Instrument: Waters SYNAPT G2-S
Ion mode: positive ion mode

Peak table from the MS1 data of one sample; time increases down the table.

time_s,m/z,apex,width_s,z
434,165.066,1.4e3,13,-
434,141.041,1.2e3,13,-
437,182.058,4.8e3,20,-
442,355.262,1.3e3,17,-
442,461.252,8.8e2,20,-
442,148.114,5.6e2,15,-
445,273.121,4.7e3,12,-
445,132.102,4.2e3,17,-
445,200.077,3.7e3,12,-
445,360.010,3.3e3,12,-
445,235.165,3.2e3,12,-
445,118.337,1.2e3,20,-
445,118.311,1.2e3,20,-
445,114.052,6.7e2,15,-
445,118.328,6.3e2,36,-
449,786.583,5.4e2,37,-
449,118.315,4.6e2,32,-
454,686.192,1.1e3,33,-
454,627.200,7.8e2,81,-
454,118.168,7.0e2,20,-
454,118.355,3.5e2,24,-
457,240.109,6.1e3,12,-
457,133.032,5.9e3,17,-
457,238.093,3.0e3,12,-
457,158.118,2.9e3,33,-
457,196.083,2.4e3,12,-
457,188.006,1.9e3,17,-
457,248.026,1.7e3,13,-
457,194.023,1.7e3,17,-
457,171.077,1.5e3,24,-
457,209.996,1.4e3,21,-
457,240.269,1.4e3,61,-
457,613.161,5.8e2,21,-
457,118.253,4.9e2,28,-
457,118.262,2.9e2,28,-
462,203.138,1.1e3,13,-
462,293.056,8.3e2,33,-
462,347.327,6.0e2,25,-
462,648.267,5.3e2,20,-
462,541.268,4.1e2,25,-
462,118.179,3.9e2,28,-
466,222.170,1.4e3,33,-
466,627.533,1.2e3,49,-
466,181.170,8.5e2,37,-
466,303.231,8.2e2,24,-
466,688.203,6.0e2,29,-
466,487.503,5.6e2,45,-
466,703.571,4.9e2,25,-
466,410.186,3.1e2,33,-
470,185.039,1.9e3,12,-
470,142.086,1.6e3,12,-
470,550.627,1.2e3,37,-
470,321.130,1.1e3,54,-
470,808.588,7.6e2,25,-
470,368.423,7.1e2,41,-
470,305.158,5.6e2,32,-
470,432.279,5.6e2,57,-
470,266.196,3.9e2,24,-
470,556.440,3.8e2,25,-
470,379.193,3.6e2,25,-
474,208.170,6.2e3,37,1
474,244.112,3.9e3,12,-
474,178.144,3.3e3,25,-
474,176.875,3.3e3,33,-
474,284.331,3.0e3,223,-
474,160.902,2.6e3,20,-
474,100.076,2.5e3,12,-
474,721.505,1.5e3,17,1
474,326.378,1.4e3,58,-
474,112.896,1.1e3,49,-
474,348.325,1.1e3,37,-
474,327.200,8.5e2,37,-
474,331.208,7.8e2,24,-
474,751.229,7.7e2,20,-
474,144.928,6.9e2,33,-
474,212.238,6.5e2,49,-
474,114.894,5.8e2,29,-
474,177.113,5.8e2,29,-
474,688.195,5.5e2,44,-
474,612.189,4.7e2,20,-
474,527.243,3.8e2,32,-
477,272.197,2.0e3,12,-
477,217.104,1.1e3,25,-
477,261.130,1.1e3,20,-
477,176.128,9.9e2,24,-
477,256.964,9.8e2,15,-
477,169.135,8.9e2,25,-
477,342.240,7.9e2,15,-
477,354.240,6.9e2,20,-
477,124.088,6.6e2,17,-
477,797.518,5.5e2,32,-
477,781.150,4.4e2,20,-
482,439.101,1.5e3,20,-
482,444.162,1.1e3,17,-
482,820.520,6.8e2,17,-
482,797.532,6.8e2,24,-
482,799.541,6.5e2,20,-
482,281.102,6.4e2,29,-
482,664.458,6.1e2,41,-
482,125.071,4.5e2,29,-
486,332.955,4.2e3,12,-
486,203.931,3.0e3,25,-
486,473.934,2.9e3,20,-
486,212.103,2.0e3,34,-
486,385.281,1.0e3,22,-
491,122.072,4.1e3,20,-
491,144.048,3.8e3,17,-
491,174.113,2.5e3,20,-
491,273.005,2.2e3,24,-
491,265.111,1.3e3,17,-
491,189.018,1.1e3,24,-
491,434.096,9.3e2,20,-
491,357.212,4.2e2,32,-
494,148.004,6.3e3,29,-
494,832.579,4.0e3,24,2
494,270.009,3.4e3,34,-
494,707.558,3.0e3,21,-
494,781.058,2.8e3,21,-
494,666.029,2.3e3,21,-
494,165.975,2.2e3,21,-
494,247.051,2.0e3,21,-
494,524.048,1.6e3,16,-
494,108.996,1.0e3,21,-
494,128.027,1.0e3,16,-
499,163.969,6.8e3,34,-
499,118.066,5.0e3,16,-
499,134.118,4.1e3,41,-
499,435.981,3.6e3,29,-
499,169.986,3.6e3,24,-
499,160.097,3.6e3,16,-
499,686.012,3.6e3,25,-
499,826.999,3.5e3,25,-
499,451.955,2.9e3,25,-
499,233.063,2.8e3,38,-
499,828.994,1.5e3,12,-
499,737.528,1.0e3,16,-
499,395.167,7.5e2,49,-
499,676.023,7.5e2,16,-
499,147.992,7.1e2,24,-
503,322.187,5.5e3,16,-
503,374.230,1.7e3,21,-
503,369.175,1.4e3,24,-
503,290.979,1.2e3,21,-
503,560.993,8.6e2,21,-
506,648.058,4.4e3,29,-
506,833.576,4.1e3,12,-
506,753.088,3.6e3,21,-
506,718.554,2.7e3,21,-
506,792.048,2.3e3,21,-
506,525.041,2.2e3,29,-
506,400.029,2.0e3,21,-
506,627.080,1.9e3,21,-
506,782.057,1.6e3,21,-
506,110.008,1.5e3,25,-
511,205.068,6.4e3,24,-
511,258.134,5.6e3,17,-
511,571.835,5.2e3,21,2
511,184.073,4.2e3,30,-
511,496.339,4.0e3,33,-
511,786.596,3.8e3,26,1
511,230.139,3.8e3,30,-
511,784.580,3.6e3,30,-
511,455.283,3.3e3,21,-
511,143.118,3.2e3,37,-
511,810.597,2.3e3,50,-
511,815.099,2.3e3,24,-
515,448.258,5.9e3,17,-
515,835.370,5.4e3,21,-
515,371.132,5.3e3,22,-
515,217.118,5.2e3,33,-
515,130.050,3.6e3,35,-
515,482.199,3.5e3,26,-
515,553.236,3.4e3,30,-
515,505.774,3.3e3,38,2
515,472.179,3.0e3,30,-
515,341.122,2.4e3,26,-
515,309.164,1.9e3,21,-
515,351.231,1.9e3,54,-
515,740.332,1.9e3,17,-
515,834.597,1.7e3,46,-
520,624.290,4.7e3,21,-
520,483.219,3.5e3,33,-
520,412.158,3.1e3,21,-
520,438.174,2.9e3,17,-
520,820.393,2.7e3,21,-
520,344.032,2.6e3,41,-
520,243.095,2.4e3,17,-
520,807.891,1.9e3,24,-
520,147.113,1.4e3,21,-
520,518.240,1.3e3,33,-
524,430.301,6.6e3,12,-
524,159.028,5.5e3,17,-
524,808.579,3.1e3,33,-
524,611.183,2.6e3,59,-
524,328.223,2.2e3,21,-
524,173.092,2.2e3,33,-
524,468.185,2.0e3,17,-
524,186.075,1.2e3,30,-
529,824.553,6.0e3,21,-
529,140.069,5.8e3,21,-
529,162.076,4.6e3,21,-
529,848.552,3.5e3,46,-
529,701.406,2.6e3,17,-
529,298.152,2.4e3,30,-
529,175.002,2.3e3,17,-
529,509.211,2.2e3,21,-
529,562.325,1.8e3,38,-
529,173.128,1.4e3,51,-
529,126.055,1.4e3,47,-
532,262.128,4.9e3,21,-
532,171.149,4.5e3,38,-
532,240.232,4.4e3,63,-
532,116.071,4.3e3,21,-
532,213.123,3.3e3,21,-
532,194.118,2.9e3,59,-
532,567.384,2.6e3,21,-
532,836.237,2.4e3,33,-
532,825.408,2.2e3,21,-
532,249.134,2.0e3,43,-
532,687.200,2.0e3,56,-
532,230.248,1.9e3,68,-
532,224.128,1.9e3,56,-
536,731.395,3.2e3,21,3
536,226.180,2.2e3,47,-
536,268.263,2.1e3,26,-
536,209.154,1.5e3,54,-
541,370.100,4.9e3,17,-
541,290.033,4.5e3,17,-
541,451.134,4.5e3,17,-
541,438.047,3.8e3,17,-
541,113.108,2.7e3,17,-
541,243.092,1.3e3,26,-
541,486.502,8.3e2,30,-
545,117.055,6.6e3,14,-
545,141.012,3.5e3,17,-
545,750.403,2.8e3,17,-
545,125.017,1.9e3,17,-
545,750.738,1.7e3,21,-
545,326.378,1.3e3,80,-
550,208.170,5.7e3,33,-
550,355.070,3.8e3,38,-
550,194.154,2.9e3,17,-
550,429.088,2.2e3,33,-
550,341.017,2.2e3,30,-
550,169.134,2.2e3,52,-
550,514.534,1.5e3,130,-
550,348.071,1.4e3,17,-
550,761.581,1.3e3,17,-
550,310.201,1.2e3,21,-
553,281.051,3.2e3,38,-
553,283.122,2.1e3,30,-
553,663.452,1.3e3,26,-
558,367.083,3.6e3,30,-
558,207.023,3.6e3,21,-
558,285.060,3.2e3,16,-
558,222.046,3.2e3,26,-
558,822.535,2.9e3,25,-
558,409.282,2.3e3,29,-
558,825.555,1.9e3,25,-
558,741.529,1.5e3,17,-
558,439.193,1.4e3,64,-
558,112.052,1.1e3,25,-
562,779.150,6.4e3,17,1
562,381.250,4.5e3,38,-
562,321.131,2.0e3,38,-
562,706.132,1.9e3,25,-
562,365.157,1.9e3,21,-
562,701.406,1.8e3,33,-
562,409.182,1.7e3,83,-
562,453.208,1.5e3,64,-
562,770.505,1.4e3,34,-
562,240.269,1.2e3,55,-
566,190.891,5.6e3,29,-
566,267.111,4.2e3,25,-
566,160.881,1.8e3,26,-
566,847.537,1.6e3,29,-
566,224.821,1.5e3,29,-
566,786.486,1.2e3,29,-
571,592.609,5.2e3,33,-
571,508.665,5.1e3,37,-
571,606.641,4.3e3,29,-
571,764.663,2.9e3,26,-
571,510.662,2.9e3,37,-
571,222.823,2.7e3,29,-
571,728.523,2.4e3,29,-
571,690.585,2.4e3,29,-
571,646.577,2.1e3,33,-
571,594.607,1.4e3,17,-
571,784.490,1.2e3,26,-
574,624.749,6.6e3,22,-
574,748.627,6.4e3,17,-
574,372.751,6.3e3,33,-
574,844.606,5.7e3,17,-
574,568.705,5.0e3,26,-
574,591.611,4.8e3,29,-
574,332.816,4.8e3,22,-
574,664.683,4.6e3,22,-
574,470.728,4.4e3,26,-
574,704.619,4.1e3,26,-
574,552.673,4.0e3,29,-
574,788.561,3.9e3,22,-
574,528.769,3.8e3,22,-
574,189.907,3.7e3,12,-
574,650.650,3.7e3,17,-
574,430.794,3.6e3,22,-
574,688.588,3.2e3,26,-
574,706.616,3.2e3,29,-
574,666.681,2.8e3,29,-
574,802.594,2.8e3,22,-
574,804.592,2.8e3,22,-
574,608.640,2.7e3,29,-
574,744.554,2.2e3,29,-
574,746.551,1.9e3,33,-
574,828.494,1.5e3,26,-
574,570.704,1.3e3,26,-
574,318.784,1.3e3,26,-
574,512.661,9.1e2,29,-
579,648.653,5.3e3,26,-
579,722.725,4.5e3,17,-
579,775.654,3.8e3,17,-
579,192.907,3.7e3,17,-
579,817.584,2.4e3,17,-
579,249.004,2.0e3,33,-
579,456.695,1.7e3,33,-
583,250.912,5.3e3,26,-
583,246.005,2.2e3,16,-
595,160.902,1.7e3,62,-
600,144.102,5.2e3,13,-
600,835.356,2.8e3,13,-
600,705.129,1.2e3,21,-
600,536.164,1.0e3,59,-
603,192.123,4.7e3,34,-
603,272.977,4.3e3,13,-
603,241.155,4.0e3,38,-
603,283.062,2.5e3,29,-
603,176.935,2.1e3,17,-
603,558.363,1.8e3,37,-
603,350.083,1.6e3,21,-
603,216.063,1.6e3,17,-
603,230.248,1.6e3,68,-
603,365.156,1.6e3,33,-
603,277.105,1.3e3,21,-
603,226.180,1.1e3,17,-
608,208.170,4.6e3,92,-
608,754.781,4.1e3,29,1
608,820.522,4.1e3,52,-
608,381.250,3.7e3,38,-
608,610.182,3.5e3,229,-
608,620.221,2.4e3,25,-
608,281.051,2.2e3,76,-
608,822.536,2.2e3,42,-
608,120.102,1.5e3,34,-
608,395.166,1.0e3,33,-
612,839.397,1.7e3,16,-
612,761.229,1.6e3,50,-
612,497.235,9.7e2,37,-
617,216.123,6.7e3,12,-
617,844.521,5.0e3,47,-
617,230.096,4.3e3,29,-
617,527.244,3.7e3,33,-
617,474.752,3.1e3,25,-
617,799.541,3.0e3,47,-
617,307.042,2.2e3,38,-
617,119.035,2.2e3,17,-
617,846.530,2.0e3,47,-
617,735.807,1.7e3,25,2
617,248.150,1.6e3,64,-
617,741.530,1.2e3,47,-
621,124.087,5.0e3,43,-
621,429.085,4.7e3,17,-
621,213.123,4.4e3,68,-
621,170.093,3.6e3,59,-
621,184.090,3.4e3,59,-
621,175.119,2.7e3,63,-
621,592.316,2.5e3,30,-
621,801.400,2.3e3,21,-
621,350.228,2.3e3,55,-
621,169.134,1.3e3,64,-
624,283.122,5.1e3,33,-
624,682.387,1.5e3,16,-
624,832.397,1.3e3,33,-
629,274.187,6.6e3,17,-
629,309.128,5.8e3,46,-
629,760.400,1.3e3,30,-
633,824.830,5.9e3,22,-
633,825.038,5.9e3,22,-
633,824.635,5.2e3,26,-
633,484.275,4.1e3,33,-
633,825.237,3.9e3,22,-
633,687.360,3.0e3,21,-
633,482.307,1.7e3,25,-
633,612.180,1.7e3,97,-
638,268.051,4.9e3,38,-
638,731.387,4.9e3,17,-
638,144.102,4.5e3,35,-
638,148.061,3.9e3,14,-
638,837.408,3.0e3,52,-
638,375.233,2.8e3,21,-
638,658.267,2.8e3,22,-
638,670.294,2.1e3,33,-
